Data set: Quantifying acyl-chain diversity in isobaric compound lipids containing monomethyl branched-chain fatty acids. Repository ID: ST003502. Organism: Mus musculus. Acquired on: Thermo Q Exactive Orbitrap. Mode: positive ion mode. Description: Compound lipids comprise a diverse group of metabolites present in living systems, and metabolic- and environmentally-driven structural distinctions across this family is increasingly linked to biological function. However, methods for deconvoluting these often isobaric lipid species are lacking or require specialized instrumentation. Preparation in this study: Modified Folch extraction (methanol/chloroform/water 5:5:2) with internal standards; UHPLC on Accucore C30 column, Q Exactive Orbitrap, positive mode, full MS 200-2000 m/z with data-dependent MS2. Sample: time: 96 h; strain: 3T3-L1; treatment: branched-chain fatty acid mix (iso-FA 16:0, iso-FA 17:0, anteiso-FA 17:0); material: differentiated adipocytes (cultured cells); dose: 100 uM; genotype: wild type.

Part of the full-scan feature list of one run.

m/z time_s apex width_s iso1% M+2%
822.754 1189 1.8e6 5 - -
848.767 1189 1.4e6 6 50 -
795.569 1189 1.2e6 8 - -
1506.152 1189 8.1e5 8 95 -
532.509 1189 7.5e5 6 - -
625.518 1189 6.9e5 7 56 -
1500.094 1189 5.7e5 9 73 -
606.509 1189 5.5e5 6 - -
777.555 1189 4.6e5 7 - -
363.252 1189 3.1e5 5 - -
820.620 1190 2.2e6 5 43 -
832.581 1190 1.4e6 5 49 -
788.519 1190 1.4e6 5 43 -
1526.113 1190 5.1e5 6 - -
641.549 1190 4.9e5 8 - -
561.448 1190 3.5e5 8 - -
707.493 1191 3.4e6 6 - -
607.390 1191 3.1e6 6 40 11
383.140 1191 2.9e6 6 22 -
685.435 1191 2.4e6 6 57 13
1544.161 1191 2.0e6 6 108 -
1325.899 1191 1.9e6 4 95 39
726.503 1191 1.7e6 7 36 -
439.203 1191 1.6e6 6 29 -
1518.149 1191 1.2e6 6 71 -
495.265 1191 1.2e6 5 43 -
860.614 1191 7.8e5 6 - -
251.046 1191 6.7e5 5 - -
551.328 1191 6.7e5 6 - -
1488.098 1191 5.9e5 10 - -
820.583 1191 5.9e5 5 53 -
1438.083 1191 4.9e5 8 - -
590.521 1191 3.7e5 7 - -
1487.078 1191 3.7e5 5 - -
1470.050 1191 3.2e5 8 145 -
694.496 1192 2.3e6 7 53 16
714.588 1192 1.5e6 6 53 -
721.508 1192 1.1e6 6 - -
1464.101 1192 1.1e6 4 54 -
856.581 1192 1.0e6 5 58 -
696.575 1192 9.6e5 6 52 -
787.554 1192 6.1e5 6 - -
1490.117 1192 5.1e5 13 - -
1532.160 1192 5.0e5 10 139 -
461.362 1192 4.4e5 16 - -
720.514 1192 3.0e5 6 - -
563.503 1193 2.1e6 8 45 -
591.535 1193 2.0e6 8 47 -
708.577 1193 6.5e5 14 - -
1569.165 1193 5.1e5 6 - -
801.611 1193 3.6e5 10 - -
1428.041 1193 1.1e6 4 88 54
589.519 1193 9.9e5 7 - -
1595.180 1193 6.1e5 7 - -
629.549 1193 4.9e5 7 - -
1454.057 1194 9.4e5 6 103 -
746.511 1195 2.0e6 6 33 -
1448.047 1195 1.5e6 4 92 49
484.282 1195 1.0e6 5 - -
364.260 1195 9.6e5 6 - -
1478.056 1195 8.4e5 6 - -
1399.035 1195 8.0e5 3 - -
825.649 1195 6.8e5 5 47 -
361.273 1195 6.7e5 8 - -
266.284 1195 6.0e5 7 - -
1514.116 1195 5.9e5 14 101 -
1508.097 1195 5.5e5 4 79 -
1480.067 1195 5.2e5 7 103 -
533.492 1195 4.8e5 5 - -
390.276 1195 4.1e5 8 - -
414.269 1195 3.7e5 9 - -
429.239 1195 3.1e5 3 - -
1474.062 1196 1.6e6 5 86 41
719.606 1196 1.6e6 7 57 -
609.524 1196 7.4e5 8 45 -
1424.047 1196 6.0e5 5 91 -
1398.030 1196 5.7e5 3 - -
1504.074 1196 5.3e5 4 69 93
434.266 1196 5.1e5 5 - -
818.605 1196 3.7e5 6 78 -
1484.105 1197 2.6e6 8 91 44
772.526 1197 1.5e6 9 53 -
1458.089 1197 1.2e6 5 90 77
734.514 1197 8.8e5 5 - -
806.604 1197 6.3e5 12 55 -
706.573 1198 3.2e6 7 42 -
1468.131 1198 1.4e6 4 89 42
734.622 1198 7.0e5 8 - -
1500.078 1198 6.4e5 5 74 -
1434.086 1198 5.8e5 7 113 -
734.481 1198 4.1e5 3 - -
1510.118 1199 2.0e6 8 120 49
732.587 1199 1.2e6 4 59 -
521.455 1199 8.4e5 6 39 -
1536.132 1199 8.6e5 5 89 -
285.242 1199 6.4e5 6 - -
556.493 1200 1.5e6 7 44 -
786.524 1200 1.2e6 8 - -
632.523 1200 8.2e5 5 49 -
760.697 1200 8.0e5 11 - -
1516.126 1200 4.4e5 9 - -
552.571 1201 5.2e5 6 - -
808.581 1202 2.9e6 10 49 -
782.603 1202 1.4e6 9 44 -
1490.145 1202 5.2e5 7 - -
798.541 1203 8.1e5 13 - -
753.591 1203 6.5e5 8 - -
220.696 1203 4.3e5 10 - -
1261.815 1203 3.5e5 5 - -
1508.163 1204 2.2e6 12 91 41
824.615 1204 2.2e6 8 - -
565.482 1204 1.3e6 5 34 -
1491.187 1204 1.2e6 5 104 56
1542.141 1204 9.5e5 7 82 -
587.464 1204 5.6e5 11 40 -
826.623 1204 3.7e5 7 - -
756.590 1205 1.5e6 9 61 -
844.642 1205 3.6e5 6 - -
862.631 1205 3.4e5 5 - -
1502.112 1205 4.2e5 5 87 -
1478.113 1205 3.9e5 5 85 -
1596.194 1206 1.3e6 6 83 41
1558.179 1206 1.1e6 9 118 -
1222.344 1206 8.3e5 4 73 34
858.598 1206 3.4e5 6 - -
808.620 1206 3.4e5 8 - -
1579.149 1206 3.4e5 4 - -
666.639 1207 2.3e6 6 46 11
762.544 1207 1.9e6 8 - -
1552.132 1207 9.5e5 4 98 -
848.614 1207 9.0e5 6 55 -
1220.343 1207 6.7e5 5 97 -
814.531 1207 6.3e5 6 48 -
1620.191 1207 5.5e5 5 97 80
1528.131 1207 4.3e5 5 93 -
832.582 1208 2.0e6 8 56 -
584.488 1208 6.1e5 11 - -
906.606 1208 5.0e5 6 45 -
523.518 1208 4.6e5 10 - -
816.608 1209 8.4e5 7 42 -
758.603 1209 7.3e5 5 - -
889.580 1209 6.7e5 6 47 -
1498.114 1209 6.4e5 5 101 57
842.624 1209 3.2e5 7 - -
610.503 1210 2.7e6 7 42 -
560.501 1210 1.7e6 5 32 -
783.636 1210 1.2e6 7 47 -
264.268 1210 7.2e5 6 21 -
638.535 1210 4.2e5 7 45 -
644.523 1210 3.7e5 6 - -
611.607 1210 3.2e5 4 52 -
625.623 1211 9.7e5 5 55 -
759.607 1211 6.2e5 6 - -
639.639 1211 5.9e5 5 - -
1584.192 1211 3.6e5 19 - -
710.509 1211 3.5e5 6 34 -
684.202 1211 2.2e6 8 59 39
1496.164 1211 1.1e6 5 102 35
1486.121 1211 7.5e5 5 72 -
378.276 1211 4.1e5 5 - -
597.523 1211 3.9e5 7 34 -
802.572 1211 3.2e5 5 62 -
786.540 1212 9.3e5 7 46 -
1523.182 1213 2.0e6 7 38 18
1534.180 1213 1.7e6 8 83 40
692.522 1213 9.1e5 6 34 -
608.524 1213 8.8e5 13 57 -
584.560 1213 7.5e5 8 53 -
748.514 1213 7.1e5 7 51 -
777.562 1213 6.4e5 9 - -
1512.136 1213 5.2e5 6 96 -
696.649 1213 4.1e5 9 53 -
783.608 1214 3.7e5 8 - -
1466.112 1214 3.4e5 7 85 -
1548.194 1216 2.0e6 7 96 51
766.534 1216 1.0e6 9 41 -
790.571 1216 4.4e5 5 - -
728.603 1217 2.3e6 5 47 17
1560.194 1217 1.3e6 8 83 45
1492.129 1217 1.2e6 7 91 49
818.605 1217 1.0e6 6 48 -
603.534 1217 8.2e5 8 50 -
1572.195 1217 7.3e5 6 - -
1518.145 1217 6.1e5 6 96 -
1462.082 1217 5.5e5 5 85 60
1504.132 1217 3.4e5 9 101 -
577.518 1218 2.3e6 8 44 8
740.519 1218 1.4e6 10 48 -
710.592 1218 1.3e6 6 47 15
820.582 1218 5.7e5 8 48 -
1436.068 1218 5.2e5 7 111 52
632.524 1218 4.6e5 5 31 -
548.540 1218 3.5e5 7 52 -
1542.147 1218 1.1e6 8 100 53
546.524 1218 8.6e5 6 35 -
1512.097 1218 6.1e5 5 97 87
564.535 1218 5.7e5 6 56 -
819.658 1218 4.9e5 8 - -
1516.131 1218 4.7e5 9 69 -
848.615 1218 4.5e5 5 - -
805.641 1218 4.1e5 10 57 -
745.621 1219 3.3e6 6 37 -
1486.082 1219 1.4e6 5 100 52
869.673 1219 6.8e5 6 - -
855.657 1219 4.2e5 7 59 -
627.534 1220 1.8e6 7 37 -
1536.098 1220 1.6e6 5 95 51
862.631 1220 6.3e5 5 53 14
850.630 1220 6.3e5 6 51 19
1562.112 1220 3.6e5 5 92 -
1508.068 1220 3.5e5 5 87 42
714.543 1221 2.9e6 9 38 12
790.534 1221 2.7e6 7 50 -
766.573 1221 1.4e6 15 50 -
822.635 1221 5.3e5 9 54 -
1456.074 1221 3.2e5 13 111 -
733.621 1222 2.4e6 7 48 12
809.650 1222 1.1e6 11 53 -
808.643 1222 7.9e5 7 - -
806.569 1222 6.3e5 8 56 -
816.551 1222 4.4e5 7 40 -
836.615 1223 2.3e6 7 60 -
1564.125 1223 3.5e5 9 73 -
605.550 1224 6.9e5 15 46 12
636.520 1224 3.2e5 9 43 -
838.630 1224 1.2e6 10 64 20
821.622 1224 4.0e5 13 - -
822.597 1225 6.9e5 11 50 -
534.524 1225 5.6e5 8 27 -
646.540 1225 4.7e5 7 33 -
1574.210 1225 3.9e5 7 72 51
1548.195 1226 3.2e6 6 91 52
535.472 1226 1.9e6 7 42 -
575.464 1226 1.5e6 8 43 -
299.257 1226 1.1e6 7 30 -
785.586 1226 7.5e5 8 - -
1492.168 1226 6.4e5 5 90 61
1586.210 1226 5.9e5 5 84 36
835.601 1226 4.6e5 10 - -
1518.185 1226 4.5e5 6 122 -
553.483 1226 4.4e5 7 43 -
1570.172 1226 3.8e5 7 114 -
792.589 1226 3.5e5 8 53 -
311.257 1227 1.8e6 7 21 -
706.537 1227 1.0e6 7 35 -
1536.194 1227 7.0e5 6 87 36
1295.364 1227 6.9e5 6 89 68
797.081 1227 3.1e5 4 - -
561.487 1228 1.6e6 7 37 -
325.273 1228 1.1e6 7 25 -
579.498 1228 5.0e5 8 47 -
1294.364 1228 4.8e5 5 - -
1506.146 1228 3.7e5 4 99 -
540.534 1229 1.8e6 5 41 8
601.480 1229 1.8e6 6 40 10
774.542 1229 1.7e6 12 48 -
834.597 1229 1.0e6 9 - -
624.555 1229 3.2e5 5 34 -
1526.152 1229 3.1e5 7 113 85
745.622 1230 3.0e6 7 - -
734.560 1230 2.1e6 8 - -
782.605 1230 1.4e6 7 47 -
1520.199 1230 4.8e5 7 92 -
1501.139 1230 4.5e5 5 42 -
572.488 1230 3.7e5 15 - -
778.535 1230 3.2e5 9 59 -
585.524 1230 3.2e5 8 43 -
794.605 1230 3.2e6 6 50 -
748.526 1231 1.6e6 7 47 -
820.619 1231 7.2e5 10 - -
486.298 1231 3.3e5 5 - -
592.537 1231 3.0e5 8 - -
797.653 1232 2.2e6 6 54 14
768.587 1232 1.8e6 9 50 -
281.295 1232 1.1e6 6 17 -
1074.063 1232 8.8e5 4 88 32
575.491 1232 6.4e5 8 37 -
581.572 1233 1.7e6 7 - -
1096.045 1233 9.8e5 5 67 40
680.582 1233 7.0e5 9 42 -
595.588 1233 6.9e5 8 - -
804.549 1233 4.9e5 10 59 -
798.541 1233 4.8e5 7 37 -
568.578 1233 4.6e5 4 35 -
603.459 1233 4.2e5 7 35 -
708.613 1233 3.4e5 8 45 -
652.551 1234 2.6e6 9 40 -
629.475 1234 1.5e6 7 48 12
666.566 1234 7.5e5 9 38 -
353.268 1234 4.7e5 7 32 -
645.448 1234 4.1e5 8 50 -
751.562 1234 3.8e5 20 - -
684.554 1235 5.1e5 5 57 -
694.597 1235 3.6e5 11 42 -
534.524 1236 2.2e6 6 37 7
658.540 1236 1.4e6 6 49 -
663.495 1236 6.2e5 5 43 -
574.516 1236 4.8e5 6 42 -
794.569 1236 1.6e6 6 47 -
552.534 1236 1.3e6 6 36 -
1263.830 1236 9.0e5 7 86 35
1285.812 1236 5.7e5 7 83 38
706.537 1236 5.6e5 6 - -
537.395 1236 3.7e5 9 40 -
810.679 1236 3.2e5 6 79 -
630.617 1236 3.2e5 6 48 -
784.582 1237 2.9e6 7 42 -
532.439 1237 9.2e5 9 34 -
735.660 1237 6.2e5 9 62 18
560.471 1237 6.1e5 9 28 -
784.620 1237 5.1e5 9 51 -
860.614 1237 3.7e5 6 61 -
515.412 1238 1.4e6 10 32 -
792.670 1238 4.7e5 9 46 24
622.540 1238 3.2e5 10 - -
834.598 1239 3.5e6 6 51 -
736.608 1239 3.5e6 9 47 17
568.566 1239 2.1e6 6 39 8
754.535 1239 1.8e6 7 50 -
796.621 1239 1.7e6 8 49 -
826.631 1239 1.3e6 8 50 -
710.593 1239 1.1e6 12 49 17
758.566 1239 9.9e5 16 66 -
465.357 1239 7.6e5 10 37 -
764.639 1239 7.6e5 9 58 -
771.637 1239 6.1e5 9 - -
790.563 1239 4.3e5 25 - -
770.569 1240 3.5e6 10 50 -
758.605 1240 1.9e6 8 46 -
591.534 1240 8.7e5 7 42 -
676.527 1240 7.2e5 7 43 -
803.543 1240 4.2e5 16 - -
792.552 1241 3.4e5 9 - -
589.480 1242 2.9e6 5 38 -
766.574 1242 2.9e6 7 54 -
724.525 1242 1.3e6 7 46 -
750.541 1242 6.7e5 6 - -
605.454 1242 5.0e5 5 37 -
450.357 1242 3.4e6 200 30 6
650.535 1242 1.4e6 7 39 -
772.577 1242 4.8e5 10 19 -
1237.816 1242 4.4e5 8 81 -
612.556 1242 3.4e5 4 51 -
758.222 1243 3.6e6 7 65 52
774.541 1244 1.6e6 5 53 -
836.610 1244 5.4e5 12 - -
1259.796 1244 3.3e5 6 57 -
778.574 1245 2.9e6 8 54 -
760.620 1245 2.9e6 8 43 -
762.542 1245 8.0e5 8 46 -
1369.385 1245 5.6e5 4 96 83
800.557 1245 4.7e5 7 42 -
1368.384 1245 4.0e5 5 - -
1540.168 1246 5.9e5 6 79 53
1490.153 1246 3.1e5 5 86 -
1550.215 1247 8.7e5 5 96 51
705.559 1248 6.1e5 13 22 -
1598.206 1248 5.0e5 6 121 57
878.588 1248 3.4e5 7 48 -
826.572 1249 1.3e6 8 53 20
563.464 1249 7.2e5 7 33 -
523.472 1249 6.6e5 7 46 -
811.098 1249 4.9e5 6 - -
822.633 1249 4.9e5 5 60 -
789.680 1249 4.2e5 5 - -
634.540 1249 2.1e6 7 37 11
558.509 1249 8.2e5 6 41 -
665.510 1249 7.1e5 6 43 -
639.497 1249 6.2e5 6 53 -
285.242 1249 6.1e5 6 30 -
672.556 1249 4.9e5 7 53 -
299.258 1249 4.0e5 7 - -
807.634 1249 3.8e5 7 54 -
864.648 1249 3.3e5 11 52 -
563.624 1249 3.2e5 6 - -
796.584 1250 3.3e6 7 63 -
826.631 1250 1.6e6 8 53 20
1558.179 1250 5.6e5 5 110 58
325.273 1250 5.2e5 5 - -
769.593 1250 3.7e5 7 - -
626.571 1250 3.3e5 5 55 -
643.530 1250 3.3e5 6 46 -
660.555 1251 2.5e6 7 46 14
567.498 1251 2.3e6 5 33 9
593.513 1251 1.7e6 6 43 -
605.454 1251 1.6e6 6 43 13
638.570 1251 1.1e6 5 37 -
629.550 1251 6.8e5 6 38 -
1155.971 1251 5.8e5 5 83 34
754.618 1251 5.7e5 6 - -
688.550 1251 5.4e5 6 43 -
759.575 1251 5.2e5 12 - -
686.572 1251 5.2e5 6 38 -
1181.988 1251 4.5e5 5 81 -
640.586 1251 4.1e5 8 48 -
666.601 1251 4.1e5 4 - -
1263.830 1251 3.2e5 9 - -
652.587 1251 3.1e5 5 - -
631.470 1252 1.2e6 7 45 12
676.551 1252 4.1e5 19 - -
